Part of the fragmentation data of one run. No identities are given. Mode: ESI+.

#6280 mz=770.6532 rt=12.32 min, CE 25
large, above 25% of base peak: 250.254, 264.269, 590.590. small, below 25%: 184.074, 752.643, 572.577, 514.361, 195.100, 598.489, 629.546.

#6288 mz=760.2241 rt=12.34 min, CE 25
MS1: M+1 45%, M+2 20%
large, above 25% of base peak: 184.074. small, below 25%: 299.063, 301.060, 359.030, 361.027, 167.056, 300.063, 185.078, 239.096, 417.035.

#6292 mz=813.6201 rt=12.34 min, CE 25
large, above 25% of base peak: 184.074. small, below 25%: 86.097, 125.000.

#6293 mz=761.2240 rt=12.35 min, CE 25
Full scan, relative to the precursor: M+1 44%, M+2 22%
large, above 25% of base peak: 184.074. small, below 25%: 86.097, 299.062, 185.077, 300.063, 125.000, 301.061.

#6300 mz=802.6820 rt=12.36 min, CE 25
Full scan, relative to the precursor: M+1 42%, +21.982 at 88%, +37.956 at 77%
large, above 25% of base peak: 622.616, 184.074, 640.626. small, below 25%: 282.280, 300.290, 264.269, 604.606, 318.301, 185.077, 340.358.

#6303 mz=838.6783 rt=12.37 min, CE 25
large, above 25% of base peak: 779.588, 146.982, 655.580, 654.610, 86.097, 633.584. small, below 25%: 778.602, 653.607, 184.074, 87.101.

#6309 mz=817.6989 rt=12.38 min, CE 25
large, above 25% of base peak: 184.074. small, below 25%: 185.077, 186.078, 86.097, 125.001.

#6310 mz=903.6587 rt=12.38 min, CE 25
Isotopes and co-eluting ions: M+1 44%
large, above 25% of base peak: 652.603, 776.595, 835.669. small, below 25%: 86.097, 146.982.

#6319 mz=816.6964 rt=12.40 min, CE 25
large, above 25% of base peak: 184.074. small, below 25%: 185.077, 186.078, 86.097, 125.001.

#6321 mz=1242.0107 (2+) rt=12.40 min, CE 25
large, above 25% of base peak: 835.669, 776.595, 652.603. small, below 25%: 836.672, 777.599, 86.097, 653.606, 146.982, 1648.350, 92.849.

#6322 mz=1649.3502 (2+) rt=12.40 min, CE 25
large, above 25% of base peak: 835.668, 776.595, 652.602. small, below 25%: 836.672, 777.598, 86.097, 653.606, 198.090, 1649.353, 92.849.

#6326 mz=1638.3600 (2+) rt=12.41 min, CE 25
large, above 25% of base peak: 184.074, 835.669, 776.596, 836.673. small, below 25%: 652.603, 777.599, 86.097, 653.606, 813.689, 837.676.

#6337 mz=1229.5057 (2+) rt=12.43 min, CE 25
large, above 25% of base peak: 835.669, 776.596, 652.603, 809.654, 750.580. small, below 25%: 626.587, 836.673, 777.599, 86.097, 653.607.

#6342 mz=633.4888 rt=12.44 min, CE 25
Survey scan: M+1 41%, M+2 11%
large, above 25% of base peak: 633.486, 592.497, 615.621, 339.227. small, below 25%: 124.934.

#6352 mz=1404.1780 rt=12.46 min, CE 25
large, above 25% of base peak: 809.654, 750.580, 626.587. small, below 25%: 86.097, 146.982, 89.959.

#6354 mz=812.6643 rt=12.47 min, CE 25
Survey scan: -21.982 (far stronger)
large, above 25% of base peak: 184.074, 753.590, 629.598, 812.662, 628.594. small, below 25%: 86.097, 752.587, 627.599, 146.982, 185.078.

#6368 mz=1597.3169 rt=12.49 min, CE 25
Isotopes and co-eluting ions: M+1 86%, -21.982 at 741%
large, above 25% of base peak: 809.653, 750.579, 626.587, 810.656. small, below 25%: 751.583, 86.097, 627.591, 146.982, 184.074, 198.090.

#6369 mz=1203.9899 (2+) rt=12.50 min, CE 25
large, above 25% of base peak: 809.654, 750.580, 626.587, 810.657, 751.583. small, below 25%: 627.591, 86.097, 146.982, 811.660, 1597.318.

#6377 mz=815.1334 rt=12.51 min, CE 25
large, above 25% of base peak: 184.074. small, below 25%: 185.078, 86.097, 125.001.

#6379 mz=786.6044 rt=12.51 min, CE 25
large, above 25% of base peak: 184.074. small, below 25%: 86.097, 786.605, 125.000.

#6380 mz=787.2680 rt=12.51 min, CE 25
large, above 25% of base peak: 184.074. small, below 25%: 86.097, 125.001, 472.309, 648.171, 642.413.

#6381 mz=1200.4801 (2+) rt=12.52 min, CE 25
large, above 25% of base peak: 806.645, 1200.478, 807.145, 949.611. small, below 25%: 777.107, 604.605, 104.108, 586.594, 86.097, 504.847.

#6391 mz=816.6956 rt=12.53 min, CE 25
large, above 25% of base peak: 184.074. small, below 25%: 86.097, 185.078, 125.001.

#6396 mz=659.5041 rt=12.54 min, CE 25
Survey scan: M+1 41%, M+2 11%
large, above 25% of base peak: 659.500. small, below 25%: 226.822, 226.796, 444.351, 168.033, 219.996, 379.177, 579.552.

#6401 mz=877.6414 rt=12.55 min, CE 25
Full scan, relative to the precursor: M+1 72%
large, above 25% of base peak: 750.580, 626.587, 809.654. small, below 25%: 86.097, 146.982, 577.519, 859.555, 578.525, 800.484, 603.538.

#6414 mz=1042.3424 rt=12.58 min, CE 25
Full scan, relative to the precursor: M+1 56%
large, above 25% of base peak: 355.071, 359.029, 299.063, 356.072, 357.069, 360.030, 285.010, 167.056, 361.027, 91.058.

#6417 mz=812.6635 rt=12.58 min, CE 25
large, above 25% of base peak: 184.074, 753.590, 812.658. small, below 25%: 629.599, 628.593, 86.097, 627.549, 752.585, 185.077, 341.306.

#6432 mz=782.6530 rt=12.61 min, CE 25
large, above 25% of base peak: 184.074. small, below 25%: 227.129, 483.370, 264.270, 577.522, 509.385, 146.982, 599.500, 86.097, 391.323.

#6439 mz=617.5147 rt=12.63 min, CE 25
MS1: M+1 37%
large, above 25% of base peak: 617.512. small, below 25%: 339.290, 313.274, 361.274, 85.102, 335.256.

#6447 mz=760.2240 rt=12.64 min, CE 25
large, above 25% of base peak: 184.074. small, below 25%: 618.593, 185.078, 299.063, 85.102, 301.060, 86.097, 167.055, 359.029, 361.029.

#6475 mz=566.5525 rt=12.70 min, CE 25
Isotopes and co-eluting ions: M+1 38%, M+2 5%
large, above 25% of base peak: 310.311, 328.322. small, below 25%: 282.280, 300.290, 566.556, 311.295.

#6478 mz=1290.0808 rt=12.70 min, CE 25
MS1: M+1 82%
large, above 25% of base peak: 642.582, 669.545, 643.535. small, below 25%: 670.548.

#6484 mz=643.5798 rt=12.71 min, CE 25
large, above 25% of base peak: 359.257, 337.275, 341.306, 160.873, 160.890, 303.229.

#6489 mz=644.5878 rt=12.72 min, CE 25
large, above 25% of base peak: 161.125, 360.261, 359.254, 337.272, 161.141, 338.276, 342.308, 341.302.

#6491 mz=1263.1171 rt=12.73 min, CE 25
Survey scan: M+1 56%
large, above 25% of base peak: 642.581. small, below 25%: 643.579, 616.567, 669.544.

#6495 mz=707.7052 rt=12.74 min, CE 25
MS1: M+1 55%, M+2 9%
large, above 25% of base peak: 88.113. small, below 25%: 264.270.

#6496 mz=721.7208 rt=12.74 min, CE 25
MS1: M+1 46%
large, above 25% of base peak: 102.129. small, below 25%: 264.270, 602.589.

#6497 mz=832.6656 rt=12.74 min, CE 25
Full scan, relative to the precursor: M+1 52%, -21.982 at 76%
large, above 25% of base peak: 832.666. small, below 25%: 184.074, 355.070, 208.156, 649.519, 652.618, 299.062, 239.095, 208.181.

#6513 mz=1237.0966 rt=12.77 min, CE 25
large, above 25% of base peak: 616.566, 642.582. small, below 25%: 643.579, 617.570.

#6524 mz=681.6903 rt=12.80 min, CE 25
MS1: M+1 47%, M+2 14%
large, above 25% of base peak: 88.113. small, below 25%: 264.270, 576.572.

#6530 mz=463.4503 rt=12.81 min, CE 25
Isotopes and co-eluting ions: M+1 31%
large, above 25% of base peak: 463.450. small, below 25%: 115.857, 407.387, 115.868.

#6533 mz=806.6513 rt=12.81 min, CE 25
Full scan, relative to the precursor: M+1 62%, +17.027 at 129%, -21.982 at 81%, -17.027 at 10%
large, above 25% of base peak: 806.650. small, below 25%: 184.074.

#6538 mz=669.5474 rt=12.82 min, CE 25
large, above 25% of base peak: 167.393.

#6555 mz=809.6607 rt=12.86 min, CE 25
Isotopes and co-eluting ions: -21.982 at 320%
large, above 25% of base peak: 809.658. small, below 25%: 626.590, 750.581, 184.074, 89.959, 86.097, 146.983, 417.339, 89.967, 185.078.

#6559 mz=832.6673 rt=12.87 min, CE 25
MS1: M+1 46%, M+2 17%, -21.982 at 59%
large, above 25% of base peak: 832.667. small, below 25%: 184.074, 355.071, 208.156, 649.522, 299.065, 208.180.

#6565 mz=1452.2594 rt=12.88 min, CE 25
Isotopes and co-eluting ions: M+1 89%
large, above 25% of base peak: 806.651. small, below 25%: 832.670.

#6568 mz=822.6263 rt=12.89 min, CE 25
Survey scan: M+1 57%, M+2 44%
large, above 25% of base peak: 822.625. small, below 25%: 184.074, 681.579, 164.008, 86.097, 763.567, 120.967.

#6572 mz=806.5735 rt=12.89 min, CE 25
large, above 25% of base peak: 184.074.

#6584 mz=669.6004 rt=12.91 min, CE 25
large, above 25% of base peak: 385.273, 363.289, 341.306, 329.246.

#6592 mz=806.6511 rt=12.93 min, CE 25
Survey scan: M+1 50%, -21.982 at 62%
large, above 25% of base peak: 806.651. small, below 25%: 184.074.

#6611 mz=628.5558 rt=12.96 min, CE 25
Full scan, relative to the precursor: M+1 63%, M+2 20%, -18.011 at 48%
large, above 25% of base peak: 262.254, 264.269. small, below 25%: 280.265, 250.254, 355.286, 610.595, 383.318, 282.280, 523.473, 252.270.

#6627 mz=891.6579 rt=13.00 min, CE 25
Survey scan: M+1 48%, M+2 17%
large, above 25% of base peak: 764.596, 823.669, 640.603. small, below 25%: 86.097, 146.982, 84.952.

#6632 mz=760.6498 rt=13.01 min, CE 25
large, above 25% of base peak: 184.074. small, below 25%: 86.097, 299.063, 185.078, 125.001.

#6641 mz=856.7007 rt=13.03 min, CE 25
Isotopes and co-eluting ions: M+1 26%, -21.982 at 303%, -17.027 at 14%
large, above 25% of base peak: 673.633, 797.627, 856.701, 184.074. small, below 25%: 672.629, 86.097, 146.982, 796.626, 651.651, 104.108.

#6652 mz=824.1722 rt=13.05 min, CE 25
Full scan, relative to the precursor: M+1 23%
large, above 25% of base peak: 640.603, 764.596. small, below 25%: 86.097, 146.982, 84.953, 600.611.

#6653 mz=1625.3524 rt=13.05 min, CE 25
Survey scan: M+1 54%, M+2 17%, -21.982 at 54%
large, above 25% of base peak: 823.670, 764.596, 640.603, 824.673. small, below 25%: 765.599, 641.607, 86.097, 146.982, 198.090, 1625.363.

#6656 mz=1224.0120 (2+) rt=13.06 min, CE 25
large, above 25% of base peak: 823.669, 764.596, 640.603. small, below 25%: 824.673, 765.599, 86.097, 641.606, 1624.349, 146.982, 91.515.

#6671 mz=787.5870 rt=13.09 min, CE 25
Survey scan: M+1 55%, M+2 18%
large, above 25% of base peak: 184.074. small, below 25%: 787.588, 86.097, 125.001, 185.077.

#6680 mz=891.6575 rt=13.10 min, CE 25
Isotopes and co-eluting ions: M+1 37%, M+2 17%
large, above 25% of base peak: 764.596, 823.669, 640.603. small, below 25%: 86.097, 146.983, 84.952, 600.612.

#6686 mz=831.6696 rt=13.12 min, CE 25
large, above 25% of base peak: 771.614, 831.674, 184.074. small, below 25%: 489.357, 515.375, 355.072, 195.100, 599.502, 299.062, 577.521.

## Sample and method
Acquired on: Thermo Q Exactive Plus Orbitrap
Run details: method: positive mode, reversed phase C18; run type: pooled QC; chromatography: Reversed phase; ACQUITY UPLC CSH C18 (100 x 2.1mm,1.7um); material: Liver
Title: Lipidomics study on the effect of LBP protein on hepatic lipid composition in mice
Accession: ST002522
